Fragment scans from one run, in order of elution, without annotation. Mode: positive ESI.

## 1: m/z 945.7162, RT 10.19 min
945.7197 999
944.0873 62
943.7112 80
942.7402 57
942.6838 88
942.3953 63
941.6791 82
941.6240 55
918.9653 89
907.6060 57
556.7422 53
433.9187 50
425.1339 49
283.2636 57
235.1624 55
226.9538 128
200.9479 99
158.9628 63

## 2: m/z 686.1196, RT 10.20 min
686.1204 999
684.4537 70
683.4458 46
682.4662 34
679.4675 45
671.1185 33
670.7887 59
668.1223 35
545.3360 27
389.2508 29
226.9515 39
117.0870 28
87.0441 60

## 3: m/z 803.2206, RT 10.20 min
803.2227 999
801.6193 40
801.5614 118
801.2206 58
800.8846 42
800.6313 109
800.5784 65
799.6284 167
799.5686 37
784.2186 42
783.8763 83
783.5418 67
566.8858 52
498.8958 79
430.9144 120
226.9527 290
158.9619 94
87.0454 64

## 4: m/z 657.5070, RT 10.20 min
657.5128 718
655.8025 84
655.5369 194
655.5007 92
654.9355 123
654.5379 313
653.5319 70
639.6843 74
594.2513 55
591.2339 66
496.3518 76
438.2959 78
352.8976 98
318.1755 174
317.1714 999
226.9403 76
165.1392 59
90.9794 65

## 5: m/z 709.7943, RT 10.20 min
707.4816 72
706.4805 308
706.1371 103
689.2490 69
688.1165 161
687.8085 271
687.4742 397
687.1375 628
686.8013 999
686.4763 133
686.4400 127
686.1179 384
401.2224 77
366.1357 67
365.1354 759
337.1034 151
226.9499 157
158.9634 122

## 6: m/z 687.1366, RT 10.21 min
687.1390 999
685.4380 166
685.1388 16
684.9690 13
684.7943 13
684.4319 9
683.9554 10
671.4653 8
671.1097 8
667.4608 11
591.3800 8
362.9282 8
325.8907 12
302.2074 9
226.9488 12
215.1428 8
117.0914 9
87.0449 16

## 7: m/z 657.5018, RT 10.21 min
657.5075 999
655.6756 76
655.5496 146
655.5051 152
655.4474 86
654.5413 271
653.5284 96
587.5438 64
352.8963 70
318.1720 108
317.7609 60
317.1730 859
226.9473 161
216.9243 128
184.8907 64
179.0920 80
158.9424 68
81.0299 70

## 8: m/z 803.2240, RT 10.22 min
803.2223 999
801.6345 38
801.5801 83
801.2167 36
800.9165 51
800.6370 107
800.5331 46
799.6275 161
784.5547 32
784.2185 39
783.5396 94
777.5316 41
566.8943 42
498.9013 86
430.9133 128
362.9290 67
226.9544 193
158.9629 57

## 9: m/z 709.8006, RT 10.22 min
706.8058 74
706.5251 48
706.4485 62
705.5694 52
688.1447 61
687.8047 172
687.4736 585
687.1354 999
687.0542 64
687.0057 65
686.7999 697
686.4678 276
686.1225 299
667.4478 49
366.1383 135
365.1328 479
226.9552 127
158.9694 49

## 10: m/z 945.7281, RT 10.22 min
945.7231 999
943.7149 79
942.6580 73
941.7670 56
941.6789 53
919.2986 44
908.6304 66
908.1097 68
900.2935 43
860.9410 48
676.4872 48
373.2404 41
353.1657 42
283.2700 44
277.2310 44
265.9569 45
226.9534 169
158.9655 45

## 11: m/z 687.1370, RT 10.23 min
687.1376 999
685.4379 558
685.1489 25
684.4640 28

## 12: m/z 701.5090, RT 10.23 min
701.5107 999
699.9634 123
699.5558 83
699.5292 99
699.4578 256
699.3080 75
698.9515 189
698.5646 107
698.4489 815
669.4378 86
634.8766 80
498.9100 84
430.9152 575
420.2568 97
419.2556 240
362.9268 115
226.9508 716
158.9643 216

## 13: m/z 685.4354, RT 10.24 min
685.4355 999
682.5541 5

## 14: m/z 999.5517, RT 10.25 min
686.4363 59
685.4333 192
338.1074 223
337.1045 999

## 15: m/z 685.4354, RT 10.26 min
685.4354 999

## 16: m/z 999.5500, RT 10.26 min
686.4356 80
685.4359 173
338.1071 179
337.1039 999

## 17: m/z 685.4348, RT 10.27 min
685.4354 999

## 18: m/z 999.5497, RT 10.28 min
686.4415 53
685.4358 170
339.1116 41
338.1084 202
337.1044 999

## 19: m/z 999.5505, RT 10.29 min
686.4407 87
685.4371 196
338.1076 189
337.1043 999

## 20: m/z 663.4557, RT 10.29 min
663.4573 999
661.5353 190
661.4646 119
661.3757 127
608.3858 168
607.3828 410
552.3342 414
551.3345 503
496.2644 285
495.2648 882
439.2042 712
384.1447 142
383.1424 304
362.9253 250
327.0833 416
226.9530 431
158.9583 196
90.9762 127

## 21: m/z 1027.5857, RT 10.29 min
1025.6573 41
686.4406 55
685.4413 137
367.1420 33
366.1382 197
365.1346 999
226.9507 64

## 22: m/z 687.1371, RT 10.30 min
687.1367 328
685.4351 999

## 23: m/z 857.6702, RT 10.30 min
857.6653 999
855.6392 60
855.5460 27
854.6389 55
853.6890 33
853.6344 35
853.5620 61
807.8699 28
804.5550 26
803.5469 40
803.2211 39
802.8765 36
802.1826 36
525.3530 26
496.3361 33
226.9496 148
191.1308 37
162.9983 28

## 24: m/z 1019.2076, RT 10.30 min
1019.2095 999
1017.6819 463
1017.5667 22
1017.2552 25
1016.7309 53
1016.2269 32
1015.7501 52
1015.7014 36
1015.2213 21
995.6771 38
995.1874 60
994.6689 53
966.1796 24
701.5181 21
357.1857 21
355.2888 33
226.9529 85
158.9631 26

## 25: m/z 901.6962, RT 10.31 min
901.6982 999
899.9473 122
899.6890 91
899.6286 199
899.2558 50
898.9498 54
898.3006 46
803.2276 44
701.5041 136
498.9004 46
430.9141 81
419.2473 62
362.9207 58
327.2190 43
284.2652 51
226.9515 293
218.9237 42
158.9645 107

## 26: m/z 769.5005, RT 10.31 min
769.5051 395
767.6033 80
767.5565 82
766.6108 92
766.4930 97
744.5035 172
702.5230 253
701.5084 940
687.4710 80
566.8854 213
498.8997 412
430.9152 328
419.2565 333
362.9152 147
226.9509 999
158.9678 281
102.0747 89
101.0699 547

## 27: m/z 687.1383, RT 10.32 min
687.1370 547
685.4344 999

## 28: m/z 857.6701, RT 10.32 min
857.6688 999
855.6576 53
855.5577 25
854.6155 25
853.6976 22
853.6436 29
803.9069 30
803.2326 24
802.8970 43
793.5059 27
719.8468 24
583.8893 31
515.9078 23
496.3333 22
362.9134 24
226.9500 58
158.9634 46
90.9765 24

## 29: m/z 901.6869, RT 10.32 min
901.6924 999
899.9627 235
899.6205 120
899.2883 46
898.6295 36
897.7449 56
879.9241 40
879.0886 40
769.5192 28
702.4885 31
701.5126 75
498.8982 45
419.2580 32
362.9225 44
245.1000 38
242.2805 34
226.9513 106
158.9626 48

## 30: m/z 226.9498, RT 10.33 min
158.9633 435
144.1017 34
91.9813 36
90.9768 999

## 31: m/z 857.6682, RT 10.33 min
857.6691 999
855.7106 24
855.6520 31
855.5668 28
855.4830 31
854.5871 33
853.6465 25
853.5840 40
803.2161 39
802.8801 24
719.8530 20
583.8829 45
556.3162 20
467.3196 31
370.2566 25
351.2208 22
226.9528 91
158.9640 64

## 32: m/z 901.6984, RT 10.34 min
901.6960 999
899.9568 218
899.6255 117
898.6714 36
898.6101 28
878.6141 38
841.5807 27
663.4576 27
614.4204 31
587.5419 50
430.9099 39
362.9253 60
294.9369 34
284.2659 26
283.2606 35
242.2852 29
226.9514 174
158.9653 56

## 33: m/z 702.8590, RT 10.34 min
701.1515 71
700.9626 68
699.9783 83
699.5867 58
699.4507 259
698.9717 86
698.7126 48
677.4435 54
566.8898 144
498.8998 74
432.9122 88
430.9118 440
391.7538 46
365.1327 161
362.9279 270
226.9501 999
158.9622 87
90.9769 46

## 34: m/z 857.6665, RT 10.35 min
857.6677 999
855.6373 22
855.6037 23
854.6604 44
854.6022 29
853.7074 33
853.6308 22
853.5436 24
803.8843 21
803.5593 30
803.2001 22
719.8622 24
624.8515 27
583.8765 23
495.3049 20
430.9151 22
226.9513 93
158.9644 52

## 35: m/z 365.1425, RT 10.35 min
363.2384 171
363.1748 56
354.2419 41
295.1568 45
266.1455 41
266.1088 49
230.9972 59
228.9388 74
227.9528 40
226.9515 999
226.9006 43
178.8382 41
163.0778 50
162.9955 50
158.9648 781
123.0372 45
90.9765 727
90.9508 70

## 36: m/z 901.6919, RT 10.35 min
901.6934 999
900.0399 31
899.9603 251
899.8558 35
899.6275 132
899.2870 41
898.7024 38
898.6094 31
878.5878 38
762.8176 38
702.8689 45
559.5154 31
430.9152 58
362.9212 68
294.9399 50
242.2861 31
226.9516 277
158.9663 41

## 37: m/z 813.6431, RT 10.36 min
813.6436 602
811.6066 41
810.5626 37
226.9535 42
151.1311 85
150.1278 999
135.1037 42

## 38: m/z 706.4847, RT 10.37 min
706.4877 999
704.5574 66
704.4701 226
704.1437 74
688.1578 92
687.8143 168
687.4714 409
687.1360 541
686.9239 84
686.8024 638
686.4666 69
498.9023 134
430.9194 304
366.1353 110
365.1353 241
362.9359 85
226.9508 543
158.9654 193

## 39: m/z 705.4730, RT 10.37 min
705.4743 652
703.5256 70
687.4744 146
687.1378 329
686.7940 212
566.8869 52
498.9046 78
430.9140 203
380.7512 36
368.1551 33
365.1374 171
363.9283 59
362.9267 165
227.9526 34
226.9509 999
200.9549 47
158.9642 110
87.0405 38

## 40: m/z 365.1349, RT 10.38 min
365.1361 999
363.2549 15
347.2613 5
304.0136 5
226.9501 95
184.8875 5
162.9992 15
161.0235 9
159.9790 11
158.9632 115
134.9954 5
90.9765 150

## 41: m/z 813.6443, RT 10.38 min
813.6416 999
811.6407 36
810.6106 35
792.0411 32
226.9489 96
158.9634 37
151.1336 67
150.1279 895

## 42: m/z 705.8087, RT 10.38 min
705.8061 999
704.1565 61
703.6311 39
703.5176 41
702.5259 74
687.4653 136
687.1397 208
686.8044 231
669.4310 37
566.8956 79
498.8999 76
430.9134 313
366.1437 39
365.1349 224
362.9256 170
294.9372 48
226.9500 639
158.9638 224

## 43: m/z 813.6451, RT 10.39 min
813.6414 999
811.6323 51
810.5406 32
809.7050 30
809.5615 22
742.5494 28
610.9071 23
226.9518 71
151.1296 33
150.1281 635

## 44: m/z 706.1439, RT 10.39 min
706.1406 999
704.4731 105
704.1473 48
703.5494 49
690.4726 41
687.8049 43
687.4839 126
687.1372 123
686.8063 196
669.9275 53
498.9021 113
430.9143 391
371.2441 41
365.1342 143
362.9220 87
226.9495 613
158.9648 195
90.9773 67

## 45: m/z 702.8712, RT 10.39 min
700.5866 77
700.4513 81
699.9506 91
699.5903 80
699.5369 81
699.4897 94
699.4477 94
698.9451 99
634.8730 73
498.9017 209
430.9147 437
363.2340 61
362.9260 179
337.0970 70
226.9515 999
158.9651 334
90.9763 86
87.0424 199

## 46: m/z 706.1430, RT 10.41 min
706.1448 999
704.4984 59
704.1559 44
703.8156 41
703.4848 32
687.4649 49
687.1324 134
686.8068 162
686.1107 34
566.8950 44
498.9014 82
430.9148 143
366.1331 32
365.1338 102
362.9240 154
226.9509 439
158.9652 105
90.9764 36

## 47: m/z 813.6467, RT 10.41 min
813.6419 999
811.9077 15
811.6194 43
811.5156 16
809.7132 16
809.6487 16
809.6141 16
791.5284 18
675.4512 15
557.4059 30
362.9185 23
350.4211 15
283.2582 16
226.9489 42
151.1323 48
150.1273 482

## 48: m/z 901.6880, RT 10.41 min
901.6959 999
899.9518 79
899.7858 25
899.7146 25
899.6306 211
899.2729 47
898.9390 50
898.6978 30
897.7344 33
879.9138 29
860.9166 37
588.5453 31
587.5526 31
560.5293 41
559.5141 162
430.9077 33
362.9213 87
226.9510 241

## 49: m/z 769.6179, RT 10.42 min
769.6148 999
767.5908 106
767.5122 59
766.3887 42
765.5174 42
634.8839 41
631.5513 61
630.5448 124
566.8909 126
513.3730 68
498.8987 178
430.9138 271
411.9630 44
362.9266 183
294.9428 71
226.9510 459
158.9643 56
102.0729 45

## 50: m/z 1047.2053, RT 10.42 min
1047.2063 999
1045.2456 72
1044.7111 41
1044.2356 62
1025.7035 40
1024.6941 59
1024.2081 109
1023.6967 47
910.6616 38
909.6230 39
840.6461 51
838.8662 42
770.8641 37
437.1836 39
430.9184 106
362.9274 76
226.9528 282
200.9560 35

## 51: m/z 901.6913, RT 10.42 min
901.6936 999
899.9527 250
899.8788 35
899.6951 43
899.6230 110
878.5903 30
702.8745 47
566.8873 24
560.5147 109
559.5168 294
498.9047 48
366.1387 32
365.1324 33
362.9273 92
294.9397 68
284.2663 37
283.2672 41
226.9529 264

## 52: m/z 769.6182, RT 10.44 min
769.6171 999
767.7809 28
767.5975 66
767.5382 50
767.4998 36
744.8236 32
634.8846 26
631.5418 51
630.5419 58
566.8837 116
498.9018 160
468.4293 29
430.9128 192
362.9238 112
311.1010 24
284.2663 29
226.9531 326
158.9648 116

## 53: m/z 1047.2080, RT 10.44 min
1047.2046 999
1045.6355 29
1045.2234 33
1045.0933 34
1044.7314 52
1044.2209 59
1025.2087 30
1024.7028 74
1023.7147 86
1018.7117 32
1017.6812 30
960.1448 34
937.1164 31
770.8530 32
362.9223 126
272.9980 29
226.9507 157
200.9468 74

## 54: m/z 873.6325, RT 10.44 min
871.6849 44
566.8893 36
561.5283 103
560.5208 411
559.5176 999
430.9196 43
362.9252 83
337.1007 65
226.9515 115
158.9626 63

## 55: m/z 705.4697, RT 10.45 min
705.4691 999
703.8174 57
687.8345 43
687.4644 37
687.1323 40
686.1192 48
566.8856 53
498.9055 36
430.9167 219
366.1349 38
365.1335 117
363.9351 35
362.9287 137
294.9367 42
226.9516 561
158.9630 131
87.0428 54
81.0314 63

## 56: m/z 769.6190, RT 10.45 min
769.6177 999
768.0270 20
767.7771 18
767.6247 19
767.5665 20
766.5994 25
702.8698 17
634.8851 18
631.5349 22
630.5366 24
566.8947 32
498.9058 69
431.9312 18
430.9134 58
362.9241 58
227.9502 21
226.9515 206
158.9645 102

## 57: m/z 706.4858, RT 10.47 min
706.4852 999
704.9595 20
704.8257 21
704.4602 25
703.8087 18
703.5191 13
687.1449 17
566.8828 27
498.8970 14
430.9173 88
365.1410 30
362.9287 30
305.8759 16
298.9704 13
227.9538 16
226.9510 88
158.9631 26
87.0429 18

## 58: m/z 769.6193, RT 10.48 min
769.6180 999
767.7087 15
767.5825 31
765.5949 16
764.0276 15
753.2444 19
744.1496 21
706.4926 15
634.8878 20
566.8904 33
513.3884 19
498.8994 57
430.9133 74
362.9286 37
226.9532 205
162.9954 15
158.9639 43
90.9763 27

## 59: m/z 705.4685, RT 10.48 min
705.4679 999
703.8099 82
703.5080 42
690.4695 83
687.4557 41
687.1182 42
686.7944 41
670.9346 49
566.9037 73
498.8960 48
430.9193 208
366.1308 47
365.1336 151
362.9255 171
325.2170 47
226.9524 456
158.9648 110
87.0452 55

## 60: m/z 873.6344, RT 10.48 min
871.6281 40
870.5965 54
566.8842 49
561.5257 99
560.5199 312
560.4354 52
559.5174 999
559.4497 56
430.9137 64
362.9267 46
337.1115 55
226.9529 171
158.9643 43

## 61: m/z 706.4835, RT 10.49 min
706.4853 999
704.9700 16
704.4740 34
704.1514 17
703.5397 14
687.1415 17
686.7933 13
503.3112 16
498.9033 14
431.9092 14
430.9109 51
365.1371 59
362.9296 28
226.9509 78
158.9647 20
117.0922 15
90.9789 18
87.0440 13

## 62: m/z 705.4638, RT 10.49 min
705.4667 999
702.5413 30
699.1556 35
690.4608 40
566.8925 37
498.8972 76
431.9236 35
430.9134 213
389.2586 40
365.1298 105
363.9298 33
362.9229 86
267.1770 37
227.9566 31
226.9521 380
175.1314 45
158.9649 127
87.0438 30

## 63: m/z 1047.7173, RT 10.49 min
1047.7181 999
1046.1575 27
1045.7411 35
1045.2061 43
1044.2283 45
1044.1833 25
1024.6995 71
1024.2115 60
1023.7090 41
1019.6924 26
1018.1918 35
995.6822 26
383.3414 31
362.9270 39
226.9523 110
200.9507 35
158.9694 38
87.0453 27

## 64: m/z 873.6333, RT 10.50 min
871.6813 112
870.6346 34
869.7188 43
856.1960 31
843.5651 31
737.5500 108
566.8855 49
561.5248 126
560.5213 397
559.5162 999
430.9143 75
362.9207 56
337.1038 70
294.9378 34
226.9515 245
158.9641 67

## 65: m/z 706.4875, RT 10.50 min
706.4846 999
704.9814 12
704.8157 20
704.4908 37
704.1562 15
703.8166 24
703.5541 12
686.1066 11
566.8796 9
431.9189 24
430.9122 60
366.1388 11
365.1353 62
362.9272 32
227.9570 11
226.9518 74
158.9651 12
117.0884 10

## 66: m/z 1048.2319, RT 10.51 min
1048.2297 925
1046.7050 999
1045.7518 52
1045.2267 65
1044.7322 48
1044.6376 42
1025.1969 32
1024.1947 53
1023.6996 42
995.1648 32
910.7271 35
430.9154 43
226.9508 164
186.1240 30

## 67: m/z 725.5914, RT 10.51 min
725.5914 999
723.6209 40
723.5604 55
723.4918 36
722.5703 50
707.1555 83
706.8221 204
706.7604 41
706.4850 258
706.1543 348
705.7981 67
705.4639 140
687.4259 34
686.4360 253
685.4366 769
685.3557 48
226.9493 76
184.8887 35

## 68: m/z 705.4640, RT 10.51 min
705.4686 999
702.5646 38
701.4835 45
679.4698 37
669.9324 63
669.4301 41
566.8902 56
563.3800 40
498.8995 63
431.9204 47
430.9145 263
365.1352 143
362.9302 132
294.9333 35
226.9516 433
200.1239 47
158.9616 129
90.9771 74

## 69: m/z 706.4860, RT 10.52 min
706.4868 999
704.9714 22
704.8289 29
704.4794 37
704.1488 16
703.8179 10
686.8046 10
669.4296 11
566.8877 16
498.9032 13
430.9141 47
366.1345 20
365.1329 43
362.9242 28
233.1772 9
226.9510 52
158.9629 27
117.0898 12

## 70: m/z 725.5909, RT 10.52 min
725.5920 999
723.6247 26
723.5734 32
722.6173 33
722.4996 50
707.1537 104
706.8331 92
706.4894 208
706.1478 409
705.8034 131
705.4640 85
687.4429 82
686.8285 28
686.4280 187
685.4357 493
226.9548 57
216.9203 46
158.9666 41

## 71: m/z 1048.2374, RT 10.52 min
1048.2317 999
1046.7034 398
1046.5939 33
1045.6919 19
1044.7394 22
1025.2047 25
1024.7057 24
1024.2133 42
1023.6998 45
1018.6837 18
1017.6771 41
1011.9825 18
916.8859 18
647.3943 22
362.9225 41
337.1022 24
226.9515 78
158.9664 29

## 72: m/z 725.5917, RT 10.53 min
725.5917 999
723.5891 63
722.6072 20
722.4958 38
707.4976 19
707.1530 69
706.8209 154
706.4793 272
706.1579 221
705.8010 64
705.4638 46
687.4360 40
686.4357 172
685.4374 397
524.8201 18
430.9134 18
420.8817 32
158.9640 29

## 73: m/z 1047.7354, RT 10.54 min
1047.7251 999
1045.7440 31
1045.2395 42
1043.6946 23
1025.2068 39
1024.7244 23
1024.2059 61
1023.6891 33
1018.6748 36
1018.1696 24
706.1406 23
614.4328 22
430.9078 62
404.9219 28
362.9249 20
299.1508 19
226.9515 141
157.1286 19

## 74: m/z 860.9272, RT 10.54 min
860.9309 565
858.6733 500
858.6125 73
857.6729 999
856.7318 30
803.2275 66
226.9518 161

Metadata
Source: Homo sapiens
MS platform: maXis
Run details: material: feces
Title: Danone fermentation study
Tags: fecal, fermentation, fermented foods
Accession: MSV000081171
